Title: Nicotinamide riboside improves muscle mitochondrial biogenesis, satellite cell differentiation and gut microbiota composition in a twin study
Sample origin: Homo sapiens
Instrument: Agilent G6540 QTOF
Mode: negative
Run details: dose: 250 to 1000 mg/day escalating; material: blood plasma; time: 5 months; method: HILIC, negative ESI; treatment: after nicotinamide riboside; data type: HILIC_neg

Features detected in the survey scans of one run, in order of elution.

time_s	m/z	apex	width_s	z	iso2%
153	346.997	9.0e2	9	-	-
153	531.001	1.2e3	11	-	-
153	713.008	9.5e2	22	-	-
153	809.001	9.3e2	5	-	-
154	544.995	1.2e3	13	-	-
154	322.994	1.2e3	17	-	-
154	332.997	1.0e3	13	-	-
154	402.996	1.0e3	24	-	-
154	638.997	1.0e3	13	-	-
154	312.988	8.9e2	4	-	-
155	622.997	1.1e3	20	-	-
155	460.991	1.0e3	15	-	-
155	776.997	9.5e2	23	-	-
155	564.998	1.3e3	23	-	-
155	454.993	1.1e3	10	-	-
155	560.997	1.1e3	25	-	-
155	330.995	9.7e2	5	-	-
155	596.994	9.4e2	6	-	-
155	617.003	9.1e2	7	-	-
156	615.000	1.2e3	30	-	-
156	642.999	1.1e3	38	-	-
156	498.990	1.1e3	4	-	-
156	354.991	1.0e3	4	-	-
156	699.001	9.6e2	28	-	-
156	848.999	8.9e2	15	-	-
156	448.990	1.2e3	7	-	-
156	430.989	1.1e3	6	-	-
156	715.002	1.0e3	56	-	-
156	709.002	9.3e2	19	-	-
157	452.994	1.4e3	22	-	-
157	384.997	1.3e3	15	-	-
157	492.994	1.2e3	21	-	-
157	632.998	1.1e3	58	-	-
157	716.999	1.1e3	23	-	-
157	797.002	1.0e3	24	-	-
157	250.995	1.0e3	4	-	-
157	382.998	9.7e2	9	-	-
157	877.013	9.5e2	6	-	-
157	569.001	9.2e2	13	-	-
158	394.992	1.4e3	12	-	-
158	286.980	9.7e2	7	-	-
158	320.995	9.5e2	2	-	-
158	651.001	9.5e2	6	-	-
158	911.005	9.4e2	25	-	-
158	567.000	1.3e3	39	-	-
158	647.001	1.2e3	14	-	-
158	416.994	1.2e3	4	-	-
158	508.996	1.1e3	11	-	-
158	689.002	9.6e2	21	-	-
159	548.998	1.2e3	31	-	-
159	580.999	1.1e3	20	-	-
159	667.000	1.0e3	21	-	-
159	659.001	9.7e2	26	-	-
159	629.004	9.6e2	14	-	-
159	288.996	9.6e2	16	-	-
159	362.992	9.4e2	8	-	-
159	388.995	1.2e3	13	-	-
159	571.002	1.1e3	20	-	-
159	428.995	1.0e3	42	-	-
159	334.992	9.9e2	10	-	-
160	342.029	1.4e3	16	-	-
160	537.000	1.3e3	34	-	-
160	368.988	1.2e3	12	-	-
160	494.997	1.1e3	6	-	-
160	740.999	1.0e3	39	-	-
160	119.036	9.8e2	27	-	-
160	588.999	9.0e2	12	-	-
161	532.996	1.3e3	50	-	-
161	523.002	1.0e3	4	-	-
161	701.003	1.0e3	32	-	-
161	847.004	9.9e2	36	-	-
161	346.992	9.7e2	17	-	-
161	384.991	9.5e2	4	-	-
161	328.993	9.1e2	6	-	-
161	442.994	1.1e3	7	-	-
161	686.999	1.0e3	40	-	-
161	322.997	1.0e3	4	-	-
161	663.002	1.0e3	43	-	-
161	412.991	1.0e3	8	-	-
161	783.009	9.1e2	13	-	-
161	180.973	9.0e2	6	-	-
162	274.994	1.1e3	13	-	-
162	476.992	1.1e3	23	-	-
162	564.998	1.1e3	15	-	-
162	542.992	9.4e2	6	-	-
162	250.994	9.4e2	3	-	-
162	845.003	9.3e2	36	-	-
163	316.989	1.2e3	20	-	-
163	430.995	1.1e3	13	-	-
163	322.993	1.0e3	10	-	-
163	246.999	1.0e3	7	-	-
163	837.001	9.3e2	24	-	-
164	396.993	1.2e3	7	-	-
164	751.003	1.0e3	34	-	-
164	737.001	1.0e3	41	-	-
164	598.998	9.6e2	6	-	-
164	811.013	9.6e2	7	-	-
164	391.002	1.3e3	9	-	-
164	522.997	1.2e3	9	-	-
164	330.991	1.2e3	11	-	-
164	360.994	1.1e3	34	-	-
164	449.002	1.0e3	6	-	-
164	312.989	1.0e3	9	-	-
164	743.005	1.0e3	7	-	-
164	729.006	9.1e2	10	-	-
165	584.996	1.3e3	24	-	-
165	418.993	1.2e3	32	-	-
165	498.997	1.2e3	35	-	-
165	444.994	1.1e3	17	-	-
165	512.996	1.1e3	34	-	-
165	448.996	1.1e3	29	-	-
165	711.000	1.1e3	32	-	-
165	462.996	1.1e3	26	-	-
165	727.001	1.0e3	23	-	-
165	712.999	9.9e2	30	-	-
165	352.998	9.9e2	7	-	-
165	648.993	9.5e2	13	-	-
165	610.994	9.4e2	15	-	-
165	435.001	9.0e2	3	-	-
166	446.990	1.1e3	4	-	-
166	552.996	1.0e3	28	1	-
166	620.999	1.0e3	44	-	-
166	905.005	9.9e2	32	-	-
166	568.994	9.6e2	6	-	-
166	482.995	1.4e3	36	-	-
166	306.998	1.2e3	13	-	-
166	386.996	9.9e2	5	-	-
166	707.003	9.4e2	39	-	-
166	280.985	9.3e2	24	-	-
167	364.998	1.0e3	5	-	-
167	728.993	8.9e2	7	-	-
167	763.003	9.6e2	31	-	-
167	738.999	9.4e2	29	-	-
167	588.991	9.4e2	4	-	-
167	682.989	9.2e2	6	-	-
167	542.998	9.1e2	10	-	-
167	416.993	8.9e2	7	-	-
168	344.986	1.3e3	30	-	-
168	638.999	1.1e3	13	-	-
168	538.992	9.7e2	13	-	-
168	628.997	9.4e2	22	-	-
169	556.998	1.1e3	15	-	-
169	370.992	8.9e2	3	-	-
169	368.986	1.3e3	9	-	-
169	406.993	1.2e3	23	-	-
169	394.986	1.1e3	6	-	-
169	672.995	9.6e2	6	-	-
169	236.981	9.5e2	10	-	-
169	496.991	9.0e2	6	-	-
170	464.996	1.4e3	26	-	-
170	596.996	1.3e3	19	-	-
170	458.991	1.2e3	17	-	-
170	454.991	1.0e3	9	-	-
170	92.007	9.2e2	15	-	-
170	679.002	9.1e2	32	-	-
170	855.001	9.0e2	22	-	-
170	500.994	1.4e3	34	-	-
170	348.992	1.1e3	10	-	-
170	668.995	9.3e2	6	-	-
170	382.992	9.2e2	13	-	-
171	460.997	1.3e3	7	-	-
171	540.995	1.2e3	28	-	-
171	544.996	1.2e3	11	-	-
171	572.998	1.1e3	42	-	-
171	604.999	1.1e3	29	-	-
172	248.961	1.3e3	40	-	-
172	306.994	1.1e3	6	-	-
172	510.999	1.1e3	14	-	-
172	341.000	1.0e3	11	-	-
172	378.997	9.1e2	8	-	-
172	913.000	8.9e2	15	-	-
172	549.002	1.2e3	18	-	-
172	434.995	1.1e3	23	-	-
172	686.995	9.8e2	8	-	-
172	414.997	9.7e2	8	-	-
172	302.992	9.2e2	6	-	-
172	442.993	9.1e2	10	-	-
173	504.997	1.2e3	20	-	-
173	388.992	1.0e3	4	-	-
173	819.002	9.7e2	44	-	-
173	650.999	9.5e2	17	-	-
173	438.991	1.2e3	7	-	-
173	423.000	1.2e3	8	-	-
173	629.003	1.1e3	6	-	-
173	555.005	9.9e2	4	-	-
173	506.996	9.7e2	19	-	-
173	392.990	9.4e2	6	-	-
173	719.004	9.4e2	15	-	-
173	683.004	8.9e2	46	-	-
174	396.996	1.3e3	18	-	-
174	558.992	1.1e3	4	-	-
174	773.008	1.0e3	15	-	-
174	590.998	9.9e2	28	-	-
175	466.997	1.3e3	27	-	-
175	518.993	1.1e3	15	-	-
175	322.989	9.7e2	10	-	-
175	681.000	9.6e2	35	-	-
175	480.995	8.9e2	20	-	-
175	336.992	1.3e3	23	-	-
175	478.996	1.1e3	23	-	-
175	530.996	1.1e3	18	-	-
175	665.006	1.0e3	12	-	-
175	524.996	9.9e2	20	-	-
175	410.994	9.8e2	4	-	-
175	783.007	9.6e2	17	-	-
175	588.997	9.4e2	20	-	-
176	226.992	1.1e3	9	-	-
176	624.991	1.1e3	8	-	-
176	587.001	1.0e3	21	-	-
176	304.990	9.2e2	3	-	-
176	469.000	9.0e2	7	-	-
177	386.991	1.4e3	15	-	-
177	218.989	1.3e3	18	-	-
177	562.995	1.2e3	13	-	-
177	416.996	1.1e3	16	-	-
177	482.998	1.1e3	16	-	-
177	476.988	1.0e3	6	-	-
177	402.989	9.6e2	4	-	-
177	669.011	9.3e2	4	-	-
177	805.004	9.0e2	18	-	-
177	436.993	1.3e3	48	-	-
177	324.992	1.3e3	39	-	-
177	695.007	1.2e3	7	-	-
177	743.000	1.1e3	17	-	-
177	372.996	1.0e3	8	-	-
177	656.998	9.2e2	24	-	-
177	766.992	9.2e2	15	-	-
177	721.006	9.2e2	4	-	-
178	391.000	1.3e3	6	-	-
178	520.995	1.3e3	37	-	-
178	576.998	1.2e3	20	-	-
178	493.002	1.1e3	9	-	-
178	559.004	1.0e3	2	-	-
178	424.991	1.2e3	28	-	-
178	542.994	1.2e3	18	-	-
178	354.993	1.1e3	26	-	-
178	620.991	1.0e3	15	-	-
178	460.991	1.0e3	10	-	-
179	226.995	1.4e3	48	-	-
179	394.991	1.1e3	13	-	-
179	406.995	1.1e3	8	-	-
179	571.001	1.0e3	9	-	-
179	282.997	1.0e3	7	-	-
179	113.989	9.8e2	18	-	-
180	452.997	1.2e3	29	-	-
180	594.997	1.2e3	25	-	-
180	649.000	1.1e3	18	-	-
180	392.988	1.1e3	11	-	-
180	808.999	9.5e2	11	-	-
180	688.996	9.5e2	10	-	-
180	682.996	9.5e2	10	-	-
180	494.992	9.5e2	8	-	-
180	516.995	1.3e3	69	-	-
180	528.996	1.3e3	44	-	-
180	709.003	1.0e3	17	-	-
180	486.995	9.7e2	19	-	-
181	468.993	1.3e3	22	-	-
181	258.999	1.2e3	10	-	-
181	631.001	1.2e3	56	-	-
181	382.998	1.2e3	15	-	-
181	544.994	1.1e3	13	-	-
181	426.992	9.6e2	13	-	-
181	538.994	9.1e2	9	-	-
181	499.000	1.1e3	17	-	-
181	612.999	1.1e3	14	-	-
181	734.995	1.0e3	7	-	-
181	364.994	1.0e3	9	-	-
181	796.999	1.0e3	15	-	-
181	777.003	9.7e2	17	-	-
182	340.997	1.2e3	7	-	-
182	645.001	1.2e3	20	-	-
182	600.996	1.2e3	39	-	-
182	454.992	1.1e3	9	-	-
182	550.998	1.1e3	21	-	-
182	622.992	1.0e3	7	-	-
182	370.998	9.9e2	19	-	-
182	702.999	9.7e2	15	-	-
182	458.997	9.6e2	12	-	-
182	701.000	9.3e2	13	-	-
182	492.990	9.3e2	4	-	-
183	368.993	1.3e3	13	-	-
183	563.002	1.2e3	26	-	-
183	725.002	1.1e3	14	-	-
183	346.995	1.0e3	19	-	-
183	833.012	9.1e2	10	-	-
183	384.992	1.4e3	17	-	-
183	400.993	1.2e3	13	-	-
183	564.995	1.1e3	15	-	-
183	368.988	1.1e3	6	-	-
183	486.991	1.1e3	7	-	-
183	676.999	1.1e3	10	-	-
183	757.006	1.1e3	11	-	-
183	636.999	1.0e3	27	-	-
183	286.990	1.0e3	18	-	-
183	452.993	1.0e3	8	-	-
184	518.999	1.3e3	11	-	-
184	606.999	1.0e3	18	-	-
184	406.990	1.0e3	17	-	-
184	292.988	1.0e3	34	-	-
184	230.987	9.5e2	7	-	-
184	460.997	9.3e2	11	-	-
184	316.991	8.9e2	15	-	-
184	554.996	1.2e3	12	-	-
184	598.999	1.1e3	23	-	-
184	616.997	1.1e3	32	-	-
184	284.998	9.7e2	11	-	-
184	448.993	9.6e2	5	-	-
184	546.995	9.4e2	11	-	-
184	342.993	9.4e2	4	-	-
184	895.003	9.2e2	18	-	-
185	646.996	1.2e3	20	-	-
185	572.995	1.1e3	18	-	-
185	600.991	1.1e3	6	-	-
185	444.996	1.1e3	6	-	-
185	372.996	1.0e3	4	-	-
185	466.992	1.0e3	10	-	-
185	396.991	1.0e3	6	-	-
185	302.988	9.8e2	12	-	-
185	556.990	9.7e2	13	-	-
186	244.987	1.3e3	10	-	-
186	262.992	1.2e3	4	-	-
186	306.998	1.2e3	16	-	-
186	723.001	1.1e3	13	-	-
186	428.992	1.0e3	11	-	-
186	130.993	1.0e3	10	-	-
186	410.990	9.7e2	4	-	-
186	576.996	9.4e2	10	-	-
186	426.987	9.1e2	7	-	-
186	344.991	1.2e3	6	-	-
186	386.996	1.2e3	7	-	-
186	641.000	1.1e3	46	-	-
186	436.998	1.0e3	7	-	-
186	698.997	1.0e3	18	-	-
186	228.994	9.2e2	6	-	-
186	312.993	8.9e2	18	-	-
187	388.991	1.2e3	7	-	-
187	582.996	1.2e3	8	-	-
187	492.994	1.1e3	4	-	-
187	296.996	1.1e3	23	-	-
187	533.000	1.1e3	5	-	-
187	488.996	1.0e3	5	-	-
187	404.995	1.0e3	7	-	-
187	784.995	9.9e2	12	-	-
187	378.993	9.6e2	7	-	-
187	382.994	9.5e2	7	-	-
187	752.997	9.2e2	6	-	-
187	518.992	8.9e2	7	-	-
187	679.010	8.9e2	3	-	-
188	475.002	1.2e3	7	-	-
188	388.997	1.1e3	24	-	-
188	536.994	9.5e2	7	-	-
188	517.006	9.2e2	5	-	-
190	466.804	1.1e3	6	-	-
190	1220.457	9.6e2	4	-	-
191	1222.458	1.3e3	4	-	-
191	1011.551	9.1e2	3	1	-
191	1052.536	1.4e3	5	1	94
191	298.881	1.4e3	6	-	-
191	382.843	1.2e3	6	-	-
192	1136.494	1.3e3	5	1	-
192	1390.373	9.2e2	4	1	45
195	218.989	1.2e3	10	-	-
195	244.988	1.1e3	3	-	-
195	354.993	9.7e2	6	-	-
195	506.996	9.5e2	5	-	-
195	649.004	9.5e2	4	-	-
195	624.993	9.3e2	5	-	-
196	462.999	1.3e3	4	-	-
196	446.987	1.3e3	5	-	-
196	356.997	1.3e3	3	-	-
196	706.356	1.1e3	4	-	-
196	554.494	1.0e3	4	-	-
196	600.995	9.9e2	8	-	-
196	423.004	9.4e2	4	-	-
196	412.993	9.1e2	5	-	-
197	517.001	1.0e3	3	-	-
197	556.492	1.2e3	15	-	-
197	256.767	1.0e3	19	-	-
201	334.695	1.3e3	19	-	-
202	580.998	1.2e3	37	-	-
202	454.995	1.5e3	4	-	-
202	160.842	1.4e3	9	-	-
202	399.002	1.2e3	5	-	-
202	260.762	1.2e3	14	-	-
202	505.000	1.1e3	9	-	-
202	278.988	1.1e3	4	-	-
202	482.560	1.0e3	18	-	-
202	192.030	9.2e2	8	-	-
203	162.839	1.5e3	11	-	-
203	394.991	1.4e3	6	-	-
203	1006.075	1.4e3	5	-	-
203	112.897	1.3e3	7	-	-
203	538.996	1.3e3	30	-	-
203	640.997	1.2e3	35	-	-
203	599.001	1.1e3	10	-	-
203	661.000	1.1e3	15	-	-
203	508.993	1.1e3	17	-	-
203	761.007	1.1e3	6	-	-
203	682.991	1.0e3	6	-	-
203	721.003	1.0e3	51	-	-
